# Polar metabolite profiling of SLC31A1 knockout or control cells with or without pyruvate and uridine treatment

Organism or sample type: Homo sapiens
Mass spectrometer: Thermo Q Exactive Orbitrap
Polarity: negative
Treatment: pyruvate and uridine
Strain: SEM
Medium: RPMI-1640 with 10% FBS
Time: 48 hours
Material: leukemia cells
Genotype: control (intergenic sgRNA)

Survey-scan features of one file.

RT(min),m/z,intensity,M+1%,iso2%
10.13,175.032,1.1e5,-,-
10.13,171.139,1.0e5,-,-
10.13,171.103,1.0e5,-,-
10.13,175.017,9.5e4,-,-
10.13,129.056,8.8e4,-,-
10.13,99.020,8.5e4,-,-
10.15,459.002,8.2e4,-,-
10.16,455.085,1.9e5,17,-
10.16,153.990,1.4e5,-,-
10.16,246.062,1.1e5,-,-
10.16,454.092,1.1e5,-,-
10.16,593.101,9.9e4,-,-
10.16,458.040,8.7e4,-,-
10.16,275.125,8.5e4,-,-
10.18,232.046,1.1e5,-,-
10.18,198.061,8.3e4,-,-
10.18,154.048,7.3e4,-,-
10.20,395.969,1.4e6,-,-
10.20,257.982,1.1e6,-,-
10.20,391.033,7.7e5,8,-
10.20,396.961,7.6e5,18,-
10.20,426.056,6.8e5,-,-
10.20,367.052,6.7e5,17,-
10.20,385.063,5.4e5,-,-
10.20,381.049,4.9e5,-,-
10.20,408.049,3.5e5,-,-
10.20,302.052,2.8e5,-,-
10.20,259.986,1.8e5,-,-
10.20,390.037,1.8e5,-,-
10.20,559.097,1.8e5,-,-
10.20,251.041,1.8e5,-,-
10.20,602.988,1.6e5,-,-
10.20,347.041,8.2e4,-,-
10.20,541.084,7.9e4,-,-
10.21,399.057,1.4e5,-,-
10.21,262.057,1.2e5,-,-
10.21,366.068,1.0e5,-,-
10.21,287.041,8.4e4,-,-
10.21,185.112,7.6e4,-,-
10.23,407.008,1.6e5,-,-
10.23,205.035,1.3e5,-,-
10.23,197.974,8.2e4,-,-
10.23,171.066,8.1e4,-,-
10.23,432.087,7.6e4,-,-
10.23,108.992,7.2e4,-,-
10.26,103.004,9.2e5,-,-
10.26,337.042,6.7e5,14,-
10.26,86.025,3.3e5,-,-
10.26,385.026,2.0e5,-,-
10.26,369.031,1.9e5,-,-
10.26,411.079,9.1e4,-,-
10.26,387.058,8.6e4,-,-
10.26,395.017,8.5e4,-,-
10.28,431.084,3.5e5,-,-
10.28,377.017,8.5e5,14,-
10.28,362.005,4.6e5,-,-
10.28,172.025,3.4e5,-,-
10.28,376.021,2.5e5,-,-
10.28,154.003,1.5e5,-,-
10.28,408.087,1.2e5,-,-
10.28,387.042,1.1e5,-,-
10.28,129.039,1.0e5,-,-
10.28,115.040,7.9e4,-,-
10.28,105.016,7.6e4,-,-
10.31,197.996,2.2e5,-,-
10.31,304.992,7.6e4,-,-
10.33,229.012,7.4e4,-,-
10.34,78.959,5.8e5,-,-
10.34,407.084,5.7e5,-,-
10.34,364.005,2.4e5,-,-
10.34,248.973,2.2e5,-,-
10.34,197.977,2.1e5,-,-
10.34,361.022,2.0e5,-,-
10.34,355.016,1.2e5,-,-
10.34,349.041,8.8e4,-,-
10.34,329.052,8.8e4,-,-
10.34,271.046,8.6e4,-,-
10.34,382.551,8.0e4,-,-
10.34,396.972,7.4e4,-,-
10.34,291.017,7.0e4,-,-
10.36,395.028,1.1e6,-,-
10.36,463.073,1.1e5,-,-
10.36,394.035,9.5e4,-,-
10.36,322.045,5.1e5,-,-
10.36,394.031,2.5e5,-,-
10.36,187.025,2.1e5,-,-
10.36,350.038,2.0e5,-,-
10.36,198.004,8.3e4,-,-
10.36,134.025,8.0e4,-,-
10.36,274.076,7.4e4,-,-
10.39,88.988,6.1e5,-,-
10.39,295.067,4.8e5,13,-
10.39,275.022,2.5e5,-,-
10.39,305.033,1.8e5,-,-
10.39,396.032,1.6e5,-,-
10.39,194.947,1.2e5,-,-
10.39,356.063,1.0e5,-,-
10.39,133.055,9.6e4,-,-
10.39,509.059,9.0e4,-,-
10.39,263.944,9.0e4,-,-
10.39,133.021,8.8e4,-,-
10.39,365.036,7.8e4,-,-
10.39,451.054,7.4e4,-,-
10.39,288.997,7.1e4,-,-
10.39,284.041,7.0e4,-,-
10.39,231.015,7.0e4,-,-
10.41,345.058,4.0e5,-,-
10.41,243.062,2.2e5,-,-
10.41,259.023,1.2e5,-,-
10.41,127.004,1.0e6,-,-
10.41,461.058,5.7e5,24,-
10.41,333.060,2.0e5,-,-
10.41,185.987,1.1e5,-,-
10.41,121.041,9.8e4,-,-
10.41,168.013,7.5e4,-,-
10.41,156.996,6.9e4,-,-
10.44,319.012,1.0e6,11,-
10.44,273.073,6.2e5,-,-
10.44,318.016,2.1e5,-,-
10.44,507.044,2.1e5,-,-
10.44,459.078,2.1e5,-,-
10.44,333.028,1.9e5,-,-
10.44,257.030,1.7e5,-,-
10.44,133.019,1.6e5,-,-
10.44,176.936,1.4e5,-,-
10.44,247.027,1.1e5,-,-
10.44,279.072,1.0e5,-,-
10.44,222.062,9.1e4,-,-
10.44,132.974,8.8e4,-,-
10.44,522.976,7.7e4,-,-
10.44,129.039,7.0e4,-,-
10.46,348.026,4.5e5,-,-
10.46,279.036,2.1e5,-,-
10.46,421.063,1.2e5,-,-
10.46,521.059,9.8e4,-,-
10.46,261.949,7.6e5,6,-
10.46,481.065,1.6e5,-,-
10.46,465.090,1.6e5,-,-
10.46,389.073,1.4e5,-,-
10.46,521.115,1.4e5,-,-
10.46,172.958,1.3e5,-,-
10.46,539.069,1.2e5,16,-
10.46,213.041,1.2e5,-,-
10.46,215.033,1.0e5,-,-
10.46,123.056,9.4e4,-,-
10.46,463.055,9.1e4,-,-
10.46,159.030,8.7e4,-,-
10.46,195.030,8.3e4,-,-
10.46,230.986,7.5e4,-,-
10.46,174.013,7.5e4,-,-
10.46,365.054,7.4e4,-,-
10.48,323.063,8.7e5,-,-
10.48,303.036,6.7e5,13,-
10.49,380.065,9.0e5,17,-
10.49,161.046,7.8e5,-,-
10.49,275.041,7.2e5,9,12
10.49,425.094,3.2e5,-,-
10.49,108.004,2.9e5,-,-
10.49,257.981,2.7e5,-,-
10.49,259.046,2.4e5,-,-
10.49,379.068,2.3e5,-,-
10.49,239.077,1.5e5,-,-
10.49,579.103,1.5e5,-,-
10.49,321.028,1.5e5,-,-
10.49,536.058,1.3e5,-,-
10.49,221.060,1.2e5,-,-
10.49,286.919,1.1e5,-,-
10.49,107.999,1.0e5,-,-
10.49,120.999,8.4e4,-,-
10.49,272.041,7.3e4,-,-
10.51,537.054,3.6e5,22,-
10.51,395.064,7.9e4,-,-
10.51,392.016,1.1e6,-,-
10.51,168.991,3.5e5,-,-
10.51,71.014,2.9e5,-,-
10.51,391.089,2.8e5,21,-
10.51,125.024,2.2e5,-,-
10.51,365.073,1.9e5,-,-
10.51,426.041,1.4e5,-,-
10.51,426.982,9.8e4,-,-
10.51,138.986,8.1e4,-,-
10.51,124.994,7.8e4,-,-
10.51,249.042,7.1e4,-,-
10.54,197.996,2.4e5,-,-
10.54,149.009,1.9e5,-,-
10.54,357.970,1.5e5,-,-
10.54,326.974,1.4e5,-,-
10.54,324.066,1.4e5,-,-
10.54,493.063,1.2e5,-,-
10.54,266.088,1.0e5,-,-
10.54,357.047,7.0e4,-,-
10.56,531.084,8.1e4,50,-
10.56,88.988,8.9e5,-,-
10.56,135.024,7.0e5,-,-
10.56,247.046,5.2e5,9,-
10.56,135.037,3.6e5,-,-
10.56,134.986,2.5e5,-,-
10.56,249.062,1.6e5,-,-
10.56,328.938,8.6e4,-,-
10.56,262.029,8.4e4,-,-
